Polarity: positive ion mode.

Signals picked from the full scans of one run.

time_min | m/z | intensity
18.72 | 246.870 | 2.3e1
18.72 | 154.968 | 1.5e1
18.73 | 258.891 | 3.2e1
18.74 | 201.014 | 3.0e0
18.75 | 107.951 | 1.3e1
18.76 | 264.878 | 5.1e0
18.76 | 124.949 | 2.0e0
18.77 | 137.973 | 1.0e1
18.77 | 130.006 | 6.1e0
18.77 | 105.956 | 3.0e0
18.78 | 236.936 | 6.1e0
18.79 | 135.947 | 3.0e1
18.79 | 100.936 | 9.1e0
18.79 | 101.970 | 7.1e0
18.79 | 451.781 | 2.0e0
18.80 | 100.929 | 6.1e0
18.81 | 305.899 | 6.1e0
18.82 | 142.962 | 2.9e1
18.82 | 246.861 | 1.8e1
18.83 | 108.958 | 5.1e0
18.84 | 235.876 | 1.0e1
18.84 | 187.956 | 4.1e0
18.85 | 453.793 | 1.2e1
18.85 | 303.889 | 1.1e1
18.86 | 258.882 | 3.3e1
18.86 | 117.934 | 3.1e1
18.86 | 275.893 | 8.1e0
18.86 | 139.025 | 4.1e0
18.87 | 186.957 | 3.5e1
18.87 | 161.965 | 3.0e0
18.87 | 163.942 | 2.1e1
18.88 | 111.970 | 9.5e0
18.88 | 153.959 | 3.0e0
18.89 | 182.974 | 2.0e1
18.89 | 263.864 | 1.7e1
18.89 | 102.021 | 3.0e0
18.90 | 107.951 | 1.9e1
18.90 | 298.093 | 3.0e0
18.91 | 158.004 | 5.5e0
18.92 | 139.965 | 2.3e1
